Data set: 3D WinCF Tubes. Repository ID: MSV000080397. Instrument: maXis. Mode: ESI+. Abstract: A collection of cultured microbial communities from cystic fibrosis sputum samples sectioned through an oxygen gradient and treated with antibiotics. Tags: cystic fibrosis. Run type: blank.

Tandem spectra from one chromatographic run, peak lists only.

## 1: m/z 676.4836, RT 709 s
(85.0664;21)
(136.0392;16)
(163.1447;14)
(180.1005;13)
(194.0874;18)
(241.1482;13)
(263.2017;15)
(280.7945;16)
(291.1984;13)
(292.2995;24)
(377.1593;14)
(451.2286;16)
(563.3636;14)
(564.3710;16)
(608.4067;14)
(634.4452;13)
(674.6658;20)
(676.4792;100)

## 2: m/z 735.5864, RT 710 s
(151.1210;9)
(184.0797;9)
(233.1217;11)
(251.1394;14)
(274.1220;10)
(279.1330;11)
(391.2595;100)
(392.2603;28)
(409.2669;19)
(410.2804;9)
(493.4027;10)
(521.3943;52)
(522.3961;21)
(539.4023;10)
(540.4140;12)
(677.4603;11)
(731.5591;9)
(735.5900;26)

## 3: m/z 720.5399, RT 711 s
(142.1292;20)
(145.1046;19)
(184.0712;38)
(229.1477;20)
(233.1764;20)
(258.1655;17)
(280.1546;27)
(405.9460;23)
(413.0175;23)
(436.2802;23)
(466.2849;18)
(586.4339;48)
(587.0422;20)
(605.5573;19)
(608.4174;35)
(717.4874;18)
(717.6396;24)
(720.5347;100)

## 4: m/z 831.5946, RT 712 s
(99.0880;13)
(120.9656;10)
(124.0835;12)
(189.1096;10)
(235.1629;11)
(247.1653;11)
(248.1652;10)
(268.0869;10)
(289.0716;13)
(361.1645;9)
(382.1559;10)
(538.4097;11)
(660.5529;10)
(687.6104;11)
(699.4515;10)
(759.5598;16)
(760.5845;11)
(831.5957;100)

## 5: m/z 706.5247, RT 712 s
(124.0871;32)
(125.0908;13)
(214.1204;15)
(235.1995;13)
(311.9203;16)
(362.2008;17)
(372.2539;14)
(376.2713;15)
(474.3145;17)
(492.3361;19)
(531.3392;14)
(548.3970;21)
(594.4045;24)
(595.4092;16)
(605.4772;16)
(703.5087;15)
(704.5360;17)
(706.5271;100)

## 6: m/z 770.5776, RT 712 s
(215.1242;19)
(219.0649;16)
(264.0921;26)
(265.0768;18)
(267.0877;33)
(279.0807;21)
(283.0770;39)
(289.0678;23)
(307.0814;99)
(308.0797;42)
(325.0890;68)
(337.2002;16)
(363.1448;21)
(381.1577;100)
(382.1704;18)
(437.2191;39)
(438.2325;21)
(767.1565;20)

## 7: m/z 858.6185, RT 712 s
(124.0821;34)
(215.1446;22)
(245.0872;23)
(287.0884;21)
(293.1019;26)
(294.1104;26)
(305.1015;28)
(309.0977;30)
(309.1517;21)
(311.1107;100)
(351.1119;30)
(352.1186;25)
(407.1772;45)
(408.1722;27)
(425.1732;35)
(481.2377;25)
(855.5937;48)
(856.6083;34)

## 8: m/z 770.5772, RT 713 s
(184.0749;17)
(189.0906;18)
(217.0829;25)
(220.0710;16)
(233.0777;19)
(263.0916;50)
(267.0868;44)
(279.0863;27)
(285.0971;19)
(307.0815;100)
(308.0860;21)
(325.0958;23)
(326.0915;21)
(335.1487;49)
(381.1524;58)
(382.1611;17)
(409.2224;19)
(437.2156;25)

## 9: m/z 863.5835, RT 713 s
(145.0713;12)
(151.0357;18)
(177.1117;13)
(187.1331;13)
(205.1034;12)
(237.1098;14)
(293.1057;12)
(294.1772;12)
(311.1097;16)
(323.1988;12)
(351.1133;20)
(372.1341;12)
(407.1734;15)
(490.3554;12)
(859.6040;18)
(860.6387;16)
(861.5695;100)
(863.5829;70)

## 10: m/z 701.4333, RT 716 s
(73.0419;6)
(95.0829;6)
(205.1097;5)
(223.0610;8)
(239.0971;6)
(265.2604;6)
(288.1810;6)
(334.2456;5)
(339.2943;5)
(355.0695;9)
(359.0302;5)
(371.1015;7)
(378.2726;5)
(645.3708;100)
(646.3730;32)
(647.3789;19)
(648.3854;8)
(701.4283;7)

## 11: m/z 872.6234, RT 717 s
(118.0860;9)
(124.0879;18)
(191.1269;8)
(279.1342;8)
(295.1119;8)
(305.1049;10)
(316.1579;14)
(323.1105;28)
(324.1126;10)
(334.1609;11)
(360.2130;8)
(363.1670;9)
(379.1717;9)
(380.1680;10)
(381.1671;13)
(404.8297;8)
(870.6080;64)
(872.6227;100)

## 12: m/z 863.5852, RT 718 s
(124.0856;17)
(186.2177;22)
(209.0824;27)
(233.0339;18)
(287.1955;21)
(291.2149;18)
(293.1006;19)
(311.1154;31)
(351.1037;18)
(378.1566;20)
(380.1672;17)
(407.1702;18)
(436.2346;48)
(537.3354;20)
(749.4367;21)
(859.5977;33)
(861.5745;95)
(863.5878;100)

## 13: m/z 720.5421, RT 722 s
(184.0746;10)
(203.1272;6)
(278.1430;7)
(324.1429;11)
(390.2609;7)
(392.2810;7)
(436.2694;9)
(452.3168;6)
(496.2843;10)
(548.4019;6)
(564.4341;9)
(605.5580;12)
(608.4175;26)
(608.4799;8)
(609.4210;12)
(610.4212;9)
(625.3561;6)
(720.5427;100)

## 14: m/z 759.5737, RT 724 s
(114.1299;12)
(149.0390;12)
(177.0958;14)
(184.0739;50)
(225.0401;13)
(253.0713;14)
(267.0852;20)
(283.0504;22)
(300.0590;17)
(359.0302;17)
(393.0305;14)
(415.0349;16)
(430.1510;13)
(503.1032;36)
(627.0012;12)
(647.4473;17)
(757.5657;71)
(759.5710;100)

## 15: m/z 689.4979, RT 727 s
(138.9717;7)
(149.0685;7)
(223.0896;8)
(226.9541;6)
(239.0537;6)
(287.9986;7)
(323.2987;9)
(408.2335;6)
(465.2543;12)
(574.5029;6)
(577.3759;12)
(578.3727;15)
(578.5886;6)
(686.4241;7)
(686.6741;7)
(687.3358;6)
(687.5604;7)
(689.4968;100)

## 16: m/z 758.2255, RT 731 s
(147.0640;27)
(184.0713;56)
(221.0822;32)
(239.0950;27)
(281.0525;93)
(295.1075;38)
(299.0634;100)
(301.0548;34)
(355.0711;43)
(359.0314;93)
(360.0286;36)
(415.0415;39)
(429.0881;89)
(430.0953;30)
(503.1140;58)
(504.1091;65)
(505.1078;40)
(689.4924;27)

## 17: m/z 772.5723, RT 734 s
(120.9636;30)
(184.0672;22)
(265.0755;27)
(267.0863;36)
(285.0981;40)
(322.1351;26)
(323.1351;32)
(335.2218;23)
(350.1939;32)
(351.2067;25)
(391.2853;58)
(392.2815;28)
(396.2791;25)
(424.2736;33)
(480.3293;34)
(554.4109;23)
(770.5579;28)
(772.5700;100)

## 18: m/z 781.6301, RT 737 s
(205.0843;8)
(207.1021;8)
(217.0885;9)
(233.0815;10)
(235.0965;42)
(261.0817;7)
(279.0868;100)
(280.0892;15)
(290.1394;19)
(297.0964;63)
(318.1341;9)
(334.1268;13)
(336.1454;37)
(337.1454;14)
(353.1606;61)
(354.1596;11)
(409.2245;21)
(465.2862;9)

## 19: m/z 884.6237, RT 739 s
(120.0666;15)
(124.0836;16)
(129.0978;16)
(232.1368;14)
(244.2106;15)
(291.2186;14)
(293.1554;16)
(346.1788;16)
(374.1656;23)
(386.0434;14)
(565.1071;14)
(573.0735;16)
(576.9966;14)
(601.5175;14)
(746.5942;16)
(768.5826;16)
(801.5586;14)
(884.6230;100)

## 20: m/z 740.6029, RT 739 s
(109.0962;13)
(132.1010;14)
(149.0588;28)
(195.0633;14)
(211.9929;14)
(221.0454;20)
(222.0483;13)
(239.0546;100)
(256.8230;13)
(257.0654;52)
(258.0680;14)
(259.7845;15)
(323.1667;15)
(327.3000;13)
(335.9697;14)
(347.3633;14)
(351.1823;14)
(354.1725;13)

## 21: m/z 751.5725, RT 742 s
(83.0524;11)
(131.0794;12)
(184.0707;13)
(211.0273;12)
(226.9567;12)
(253.0714;17)
(322.1261;16)
(360.2059;12)
(365.0701;11)
(560.5186;13)
(579.4056;11)
(606.5659;12)
(632.4186;13)
(747.5652;12)
(747.6126;17)
(748.5626;19)
(749.5083;12)
(751.5728;100)

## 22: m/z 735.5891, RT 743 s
(130.8793;17)
(233.1284;21)
(279.1341;30)
(363.2643;19)
(363.3065;14)
(391.2590;100)
(393.2584;19)
(409.2744;53)
(410.2708;39)
(493.3933;17)
(494.4021;18)
(521.3961;58)
(522.3989;26)
(577.4496;23)
(605.4385;23)
(651.5305;21)
(652.5325;20)
(735.5936;25)

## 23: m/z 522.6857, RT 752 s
(172.0226;4)
(173.1169;6)
(175.0264;8)
(191.0939;6)
(211.1645;7)
(212.0378;5)
(225.1334;7)
(226.9896;5)
(269.0649;7)
(292.9775;6)
(315.2622;6)
(316.2477;6)
(381.3974;10)
(423.3745;5)
(520.4410;6)
(520.5840;4)
(520.6521;5)
(522.6877;100)

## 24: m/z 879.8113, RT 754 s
(302.2268;14)
(303.0729;10)
(307.1446;11)
(323.1588;10)
(325.1474;14)
(330.2277;16)
(356.2065;15)
(359.9005;9)
(374.2222;100)
(375.2236;11)
(392.2386;35)
(393.2357;13)
(448.3093;42)
(449.3102;14)
(453.2815;9)
(504.3799;9)
(511.3794;13)
(875.7424;10)

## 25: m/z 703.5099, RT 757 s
(112.0496;5)
(181.0816;6)
(262.1958;5)
(293.2025;4)
(309.1842;5)
(325.2062;6)
(356.1836;5)
(381.2693;5)
(448.8185;5)
(477.5423;5)
(479.2609;7)
(481.0020;5)
(591.3866;15)
(592.3806;6)
(605.5494;12)
(645.3703;7)
(701.5333;7)
(703.5111;100)

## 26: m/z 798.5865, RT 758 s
(181.0573;7)
(184.0737;10)
(190.1287;6)
(247.0932;6)
(280.0827;6)
(293.0950;6)
(293.9532;6)
(302.1481;5)
(323.2248;6)
(348.1429;9)
(353.2538;6)
(388.1408;6)
(404.2156;6)
(687.4694;6)
(687.5609;6)
(709.6691;6)
(796.6722;6)
(798.5833;100)

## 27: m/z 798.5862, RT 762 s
(118.0860;4)
(181.0526;4)
(184.0726;8)
(184.8909;4)
(253.0660;6)
(255.0674;4)
(259.1504;4)
(274.1420;4)
(299.1965;4)
(327.1450;7)
(348.1468;9)
(370.1234;4)
(479.3385;5)
(629.4174;4)
(686.4691;10)
(722.1866;4)
(796.5297;5)
(798.5851;100)

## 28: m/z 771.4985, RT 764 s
(89.0596;7)
(113.1361;7)
(184.0723;20)
(192.0598;7)
(235.0564;8)
(367.1200;7)
(424.2676;8)
(438.7608;9)
(442.2935;9)
(443.2790;8)
(480.3392;10)
(554.4039;9)
(555.4034;9)
(628.5351;10)
(703.5125;100)
(704.5141;42)
(705.5208;15)
(711.5068;8)

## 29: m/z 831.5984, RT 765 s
(148.0847;13)
(153.1385;21)
(184.0695;13)
(184.0922;12)
(301.0155;12)
(308.0852;12)
(325.0984;13)
(326.1293;15)
(375.9409;15)
(418.0922;15)
(508.8119;17)
(539.9113;13)
(703.5142;34)
(704.5212;24)
(719.4559;13)
(747.4811;13)
(829.6402;13)
(831.5983;100)

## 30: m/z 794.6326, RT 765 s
(150.0870;12)
(181.0500;36)
(252.9738;13)
(253.0681;21)
(256.1327;14)
(258.1501;15)
(259.1520;14)
(279.0909;12)
(302.1352;30)
(330.1357;12)
(348.1463;100)
(349.1494;19)
(404.2072;40)
(422.2183;13)
(686.4485;12)
(790.5638;31)
(791.5542;13)
(792.5577;21)

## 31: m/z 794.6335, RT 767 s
(116.0650;15)
(181.0468;68)
(253.0708;18)
(258.1491;32)
(279.0884;26)
(302.1387;25)
(304.1546;33)
(320.1467;17)
(330.1312;49)
(348.1447;100)
(349.1478;14)
(404.2103;40)
(405.2042;17)
(422.2203;12)
(686.4667;18)
(790.5592;50)
(791.5520;37)
(792.5809;13)

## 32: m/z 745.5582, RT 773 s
(85.0810;21)
(169.0867;22)
(176.0682;19)
(194.9438;18)
(195.0715;18)
(239.0636;22)
(241.0704;57)
(259.0810;36)
(265.2532;19)
(283.2611;19)
(480.3052;21)
(487.2920;19)
(605.5430;34)
(606.5499;25)
(633.4268;39)
(684.5023;23)
(685.4295;27)
(745.5582;100)

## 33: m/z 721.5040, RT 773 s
(86.0903;15)
(170.0609;13)
(200.1002;14)
(228.2152;14)
(439.2837;16)
(495.2706;13)
(502.4037;13)
(535.0920;15)
(596.2319;13)
(605.5483;16)
(607.4821;16)
(664.4544;18)
(685.4297;100)
(686.4288;24)
(717.5473;16)
(718.5378;17)
(719.4467;18)
(719.4932;22)

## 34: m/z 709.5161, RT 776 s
(87.0414;8)
(351.1826;7)
(352.1668;8)
(439.2056;8)
(495.2664;41)
(496.2691;38)
(497.2717;10)
(551.3304;87)
(552.3368;34)
(553.3361;10)
(607.3900;100)
(608.3967;40)
(609.4004;25)
(663.4545;86)
(664.4550;50)
(665.4703;16)
(705.5161;23)
(706.5242;11)

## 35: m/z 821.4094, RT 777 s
(117.0882;15)
(152.0000;14)
(155.0778;17)
(156.1367;14)
(157.0581;15)
(158.1202;16)
(161.1080;26)
(162.1007;15)
(163.1022;19)
(173.1607;18)
(279.0856;15)
(307.0792;14)
(325.0905;21)
(411.3921;13)
(685.4335;100)
(686.4370;41)
(687.4489;40)
(818.6092;17)

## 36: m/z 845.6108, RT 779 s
(87.0377;13)
(124.0814;11)
(125.0798;13)
(143.0838;12)
(179.0668;14)
(179.1292;21)
(180.1054;13)
(182.1352;12)
(182.1604;12)
(183.1518;13)
(184.1090;17)
(184.1323;12)
(184.1593;12)
(298.1112;13)
(703.5272;17)
(791.5054;12)
(842.6692;13)
(845.6064;100)

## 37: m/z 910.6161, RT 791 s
(124.0842;29)
(125.0876;6)
(130.1004;7)
(185.8845;5)
(206.1397;7)
(214.8505;5)
(223.1220;6)
(226.9486;9)
(247.0702;6)
(247.1661;100)
(248.1676;38)
(283.0146;6)
(286.9884;5)
(305.9915;5)
(566.8903;5)
(742.7271;5)
(839.6730;5)
(907.5268;6)

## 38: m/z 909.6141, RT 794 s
(120.9854;10)
(124.0858;53)
(174.9571;9)
(184.0854;9)
(215.1537;9)
(224.0167;9)
(243.9375;9)
(247.1145;9)
(247.1642;100)
(248.1674;18)
(249.1827;10)
(283.0226;10)
(360.1382;9)
(629.5558;14)
(716.6960;8)
(775.5591;9)
(780.5971;12)
(839.6499;19)
